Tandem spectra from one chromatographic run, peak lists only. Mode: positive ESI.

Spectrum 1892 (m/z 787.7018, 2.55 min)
184.0830 = 100
185.0777 = 5
654.4478 = 7
713.5286 = 15

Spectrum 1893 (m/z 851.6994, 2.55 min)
184.0791 = 94
185.0835 = 6
725.5920 = 6
729.5610 = 6
769.6783 = 6
787.6390 = 58
792.6047 = 11
833.6743 = 8
851.7062 = 100

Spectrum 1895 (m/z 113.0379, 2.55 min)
40.0197 = 20
42.0342 = 15
43.0194 = 10
44.0160 = 5
53.0067 = 8
68.0150 = 18
70.0301 = 88
95.0301 = 9
96.0108 = 100
113.0402 = 10

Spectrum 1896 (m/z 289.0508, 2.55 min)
68.0150 = 60
70.0313 = 80
72.9724 = 20
87.9829 = 60
96.0121 = 100
113.0387 = 40
178.9838 = 20
184.9860 = 17
185.1925 = 20
188.0762 = 17
191.8105 = 20
228.1011 = 40
259.0875 = 20
270.1333 = 20

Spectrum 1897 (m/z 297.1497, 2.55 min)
54.0390 = 4
59.0501 = 4
81.0464 = 8
120.0872 = 8
122.0759 = 24
123.0826 = 100
124.0872 = 29
140.0780 = 8
144.0495 = 34
175.0758 = 8
205.1252 = 8
238.1124 = 19
280.1192 = 8
281.0609 = 12

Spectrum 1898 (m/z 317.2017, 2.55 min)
76.0241 = 12
79.0572 = 12
81.0717 = 12
87.0297 = 12
93.0689 = 12
95.0876 = 18
97.0117 = 24
119.0898 = 18
147.0778 = 18
196.1754 = 100
237.1397 = 30
254.1683 = 90
272.1837 = 71
300.1696 = 18

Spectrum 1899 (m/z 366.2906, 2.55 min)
43.9163 = 14
44.0505 = 100
98.9831 = 14
101.0590 = 14
104.9499 = 14
113.0432 = 14
136.0653 = 28
142.0292 = 28
161.0555 = 14
211.0977 = 14
232.8546 = 14
247.1309 = 14
293.1452 = 28
300.1720 = 28

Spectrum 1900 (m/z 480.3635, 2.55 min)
44.0495 = 1
57.0320 = 1
60.0827 = 2
71.0737 = 1
86.0988 = 5
97.1059 = 1
104.1093 = 25
125.0047 = 2
166.0754 = 1
181.0353 = 7
184.0811 = 7
240.1139 = 6
326.3486 = 1
480.3688 = 100

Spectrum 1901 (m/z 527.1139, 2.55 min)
86.1027 = 9
104.1107 = 13
110.9772 = 4
136.0587 = 4
137.0556 = 4
150.9859 = 9
184.0906 = 9
194.1806 = 9
223.0103 = 9
240.1117 = 9
263.0066 = 9
283.0364 = 13
395.0727 = 18
480.3657 = 100

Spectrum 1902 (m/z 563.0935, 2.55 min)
78.9198 = 7
170.9941 = 13
184.0772 = 13
211.0059 = 20
223.0166 = 20
263.0111 = 20
283.0316 = 53
319.0150 = 52
352.0670 = 13
395.0671 = 100
413.0668 = 13
422.3846 = 13
527.1147 = 87
545.1416 = 13

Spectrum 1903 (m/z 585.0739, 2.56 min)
41.0505 = 5
96.9245 = 10
104.1093 = 5
185.0548 = 5
208.9491 = 10
285.0022 = 10
297.9992 = 10
341.0010 = 33
374.0466 = 10
395.0699 = 30
416.0542 = 14
417.0466 = 100
549.0961 = 36
563.2881 = 10

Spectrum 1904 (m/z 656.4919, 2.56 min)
48.0191 = 2
55.0322 = 2
58.0682 = 2
86.1014 = 2
87.1058 = 2
96.9190 = 2
104.1079 = 31
124.9812 = 2
184.0772 = 30
534.3865 = 4
597.4182 = 21
602.2024 = 4
638.4899 = 16
656.4843 = 100

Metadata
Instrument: ABI Sciex 6600 TripleTOF
Preparation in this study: Cells extracted with acetonitrile:methanol:water 2:2:1 with labeled internal standards, homogenized, sonicated, dried, reconstituted in 50% acetonitrile; HILIC (BEH Amide) UPLC with TripleTOF 6600 IDA, positive mode.
Run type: pooled QC
This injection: material: Breast cancer cells; chromatography: Reversed phase; ACQUITY UPLC BEH Amide (100 x 2.1mm,1.7um); treatment: quality control; sample source: MCF-7 cell
Dataset: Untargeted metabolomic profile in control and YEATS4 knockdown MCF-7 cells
